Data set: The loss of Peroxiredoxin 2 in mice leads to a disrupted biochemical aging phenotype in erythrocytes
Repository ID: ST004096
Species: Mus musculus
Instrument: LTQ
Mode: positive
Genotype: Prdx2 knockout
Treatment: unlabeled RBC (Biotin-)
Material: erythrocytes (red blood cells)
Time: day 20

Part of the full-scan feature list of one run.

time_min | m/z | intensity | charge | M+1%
0.65 | 868.4 | 2.0e4 | - | -
0.65 | 673.6 | 2.0e4 | - | -
0.65 | 588.6 | 2.0e4 | - | -
0.65 | 572.3 | 2.0e4 | - | -
0.65 | 918.3 | 1.9e4 | - | -
0.65 | 586.3 | 1.9e4 | - | -
0.65 | 553.4 | 1.9e4 | - | -
0.65 | 652.5 | 1.8e4 | - | -
0.65 | 575.1 | 1.8e4 | - | -
0.65 | 754.2 | 1.7e4 | - | -
0.65 | 758.3 | 1.7e4 | - | -
0.65 | 430.8 | 1.7e4 | 1 | 40
0.65 | 418.5 | 1.7e4 | - | -
0.65 | 235.2 | 1.6e4 | - | -
0.65 | 792.9 | 1.6e4 | - | -
0.65 | 776.3 | 1.6e4 | - | -
0.65 | 380.8 | 1.5e4 | - | -
0.65 | 319.9 | 1.5e4 | - | -
0.65 | 552.5 | 1.5e4 | - | -
0.65 | 878.4 | 1.5e4 | - | -
0.65 | 450.8 | 1.5e4 | - | -
0.65 | 502.6 | 1.5e4 | - | -
0.65 | 448.7 | 1.4e4 | - | -
0.65 | 718.3 | 1.4e4 | - | -
0.65 | 948.3 | 1.4e4 | - | -
0.65 | 464.8 | 1.4e4 | - | -
0.65 | 802.4 | 1.3e4 | - | -
0.65 | 902.5 | 1.3e4 | - | -
0.65 | 404.9 | 1.3e4 | - | -
0.65 | 435.2 | 1.3e4 | - | -
0.65 | 683.6 | 1.3e4 | - | -
0.65 | 767.6 | 1.2e4 | - | -
0.65 | 854.6 | 1.2e4 | - | -
0.65 | 518.7 | 1.2e4 | - | -
0.65 | 725.6 | 1.2e4 | - | -
0.65 | 793.5 | 1.1e4 | - | -
0.65 | 540.6 | 1.1e4 | - | -
0.65 | 624.6 | 1.1e4 | - | -
0.65 | 769.2 | 1.1e4 | - | -
0.65 | 156.1 | 8.8e4 | - | -
0.65 | 166.1 | 7.0e4 | - | -
0.65 | 128.1 | 6.9e4 | - | -
0.65 | 197.1 | 6.2e4 | - | -
0.65 | 252.2 | 5.4e4 | 1 | 29
0.65 | 182.1 | 5.3e4 | - | -
0.65 | 194.1 | 4.6e4 | - | -
0.65 | 136.1 | 4.6e4 | - | -
0.65 | 155.0 | 4.3e4 | - | -
0.65 | 303.9 | 3.8e4 | - | -
0.65 | 280.7 | 3.2e4 | - | -
0.65 | 161.1 | 2.5e4 | - | -
0.65 | 675.1 | 2.5e4 | - | -
0.65 | 301.4 | 2.1e4 | - | -
0.65 | 154.1 | 2.0e4 | - | -
0.65 | 332.8 | 2.0e4 | - | -
0.65 | 555.8 | 2.0e4 | 1 | 37
0.65 | 434.3 | 1.9e4 | - | -
0.65 | 498.6 | 1.9e4 | - | -
0.65 | 516.6 | 1.8e4 | - | -
0.65 | 254.1 | 1.8e4 | - | -
0.65 | 618.6 | 1.7e4 | - | -
0.65 | 233.1 | 1.7e4 | - | -
0.65 | 273.0 | 1.6e4 | - | -
0.65 | 741.9 | 1.6e4 | - | -
0.65 | 503.7 | 1.5e4 | - | -
0.65 | 419.9 | 1.5e4 | - | -
0.65 | 585.3 | 1.5e4 | - | -
0.65 | 389.9 | 1.5e4 | - | -
0.65 | 264.9 | 1.4e4 | - | -
0.65 | 500.7 | 1.4e4 | - | -
0.65 | 551.4 | 1.3e4 | - | -
0.65 | 635.7 | 1.2e4 | - | -
0.66 | 172.0 | 8.3e4 | - | -
0.66 | 137.1 | 6.2e4 | - | -
0.66 | 399.1 | 5.6e4 | - | -
0.66 | 143.1 | 4.8e4 | - | -
0.66 | 144.1 | 3.7e4 | - | -
0.66 | 231.1 | 3.5e4 | - | -
0.66 | 408.8 | 2.4e4 | - | -
0.66 | 407.8 | 2.2e4 | - | -
0.66 | 222.1 | 1.9e4 | - | -
0.66 | 336.0 | 1.9e4 | - | -
0.66 | 483.8 | 1.6e4 | - | -
0.66 | 113.0 | 1.5e4 | - | -
0.66 | 178.1 | 1.4e4 | - | -
0.66 | 244.1 | 1.4e4 | - | -
0.66 | 299.0 | 3.7e4 | - | -
0.66 | 216.1 | 3.7e4 | - | -
0.66 | 142.2 | 2.4e4 | - | -
0.66 | 231.9 | 1.7e4 | - | -
0.66 | 448.9 | 1.4e4 | - | -
0.66 | 388.9 | 1.1e4 | - | -
0.67 | 132.1 | 6.6e4 | - | -
0.67 | 131.0 | 6.6e4 | - | -
0.67 | 160.1 | 6.1e4 | - | -
0.67 | 225.1 | 6.1e4 | - | -
0.67 | 228.1 | 5.6e4 | - | -
0.67 | 320.9 | 4.7e4 | - | -
0.67 | 263.1 | 3.2e4 | - | -
0.67 | 411.7 | 3.2e4 | - | -
0.67 | 309.1 | 3.0e4 | 1 | 31
0.67 | 224.0 | 2.5e4 | - | -
0.67 | 312.4 | 2.3e4 | - | -
0.67 | 383.2 | 2.0e4 | - | -
0.67 | 307.9 | 1.8e4 | - | -
0.67 | 302.8 | 1.3e4 | - | -
0.67 | 212.2 | 1.2e4 | - | -
0.68 | 258.1 | 8.7e4 | - | -
0.68 | 260.9 | 8.1e4 | - | -
0.68 | 412.7 | 6.4e4 | 1 | 16
0.68 | 99.2 | 5.8e4 | - | -
0.68 | 313.0 | 3.7e4 | 1 | 30
0.68 | 307.0 | 3.2e4 | - | -
0.68 | 383.8 | 2.7e4 | - | -
0.68 | 130.3 | 2.5e4 | - | -
0.68 | 251.1 | 2.2e4 | - | -
0.68 | 306.3 | 1.3e4 | - | -
0.68 | 355.2 | 5.0e4 | - | -
0.68 | 268.1 | 4.3e4 | - | -
0.68 | 334.8 | 2.8e4 | - | -
0.68 | 349.8 | 2.4e4 | - | -
0.68 | 359.9 | 1.6e4 | - | -
0.69 | 219.1 | 6.9e4 | - | -
0.69 | 248.1 | 4.0e4 | - | -
0.69 | 394.4 | 4.0e4 | - | -
0.69 | 193.2 | 2.9e4 | - | -
0.69 | 391.1 | 2.0e4 | - | -
0.69 | 336.7 | 1.4e4 | - | -
0.70 | 447.7 | 4.1e4 | - | -
0.70 | 200.3 | 3.1e4 | - | -
0.70 | 371.0 | 2.1e4 | - | -
0.70 | 267.3 | 1.8e4 | - | -
0.70 | 561.5 | 1.1e4 | - | -
0.70 | 472.0 | 4.9e4 | - | -
0.70 | 121.1 | 3.7e4 | - | -
0.71 | 345.9 | 2.4e4 | 1 | 27
0.71 | 299.9 | 1.4e4 | - | -
0.72 | 159.1 | 6.0e4 | - | -
0.72 | 262.1 | 1.3e4 | - | -
0.73 | 543.5 | 1.4e4 | 1 | 30
0.73 | 446.9 | 1.3e4 | - | -
0.73 | 249.1 | 1.1e4 | - | -
0.74 | 138.1 | 5.9e4 | - | -
0.74 | 323.1 | 2.7e4 | - | -
0.74 | 370.9 | 2.1e4 | - | -
0.74 | 453.8 | 1.3e4 | - | -
0.74 | 355.4 | 1.3e4 | - | -
0.74 | 454.9 | 3.2e4 | 1 | 16
0.74 | 272.1 | 3.0e4 | - | -
0.74 | 113.1 | 2.0e4 | - | -
0.74 | 379.3 | 1.5e4 | - | -
0.76 | 310.0 | 6.2e4 | - | -
0.76 | 373.1 | 2.3e4 | - | -
0.76 | 509.9 | 1.4e4 | 1 | 33
0.76 | 303.0 | 1.3e4 | - | -
0.77 | 244.1 | 3.3e4 | - | -
0.77 | 255.1 | 2.0e4 | - | -
0.77 | 427.1 | 1.7e4 | - | -
0.78 | 190.1 | 1.5e4 | - | -
0.78 | 369.3 | 4.6e4 | 1 | 31
0.78 | 345.0 | 2.4e4 | - | -
0.78 | 263.1 | 1.6e4 | - | -
0.79 | 144.1 | 9.1e4 | - | -
0.79 | 184.1 | 3.3e4 | - | -
0.79 | 252.1 | 2.1e4 | - | -
0.79 | 189.1 | 2.1e4 | - | -
0.79 | 274.2 | 1.2e4 | - | -
0.80 | 268.1 | 3.9e4 | - | -
0.80 | 686.1 | 1.7e4 | 1 | 36
0.80 | 326.9 | 1.1e4 | - | -
0.81 | 394.4 | 3.4e4 | - | -
0.82 | 246.1 | 6.2e4 | 1 | 19
0.82 | 346.0 | 1.8e4 | - | -
0.82 | 238.1 | 1.1e4 | - | -
0.83 | 306.1 | 1.1e4 | - | -
0.83 | 335.0 | 6.1e4 | - | -
0.83 | 430.9 | 4.7e4 | 1 | 19
0.83 | 323.5 | 1.2e4 | - | -
0.84 | 175.1 | 4.2e4 | - | -
0.84 | 269.1 | 4.2e4 | - | -
0.84 | 291.9 | 3.6e4 | 1 | 32
0.85 | 324.3 | 5.1e4 | - | -
0.85 | 308.9 | 3.0e4 | - | -
0.86 | 330.1 | 1.4e4 | - | -
0.87 | 198.1 | 6.2e4 | - | -
0.87 | 336.1 | 1.7e4 | - | -
0.88 | 177.1 | 1.1e4 | - | -
0.89 | 577.9 | 1.1e4 | 1 | 12
0.89 | 259.1 | 1.1e4 | - | -
0.89 | 278.1 | 7.5e4 | - | -
0.90 | 245.1 | 2.5e4 | - | -
0.91 | 248.1 | 5.8e4 | - | -
0.93 | 249.1 | 2.3e4 | 1 | 29
0.95 | 274.2 | 1.6e4 | - | -
0.97 | 244.1 | 7.2e4 | - | -
0.97 | 231.1 | 3.5e4 | - | -
0.97 | 146.1 | 1.9e4 | - | -
0.97 | 487.0 | 1.3e4 | 1 | 20
0.98 | 216.3 | 1.8e4 | - | -
0.99 | 164.1 | 1.7e4 | - | -
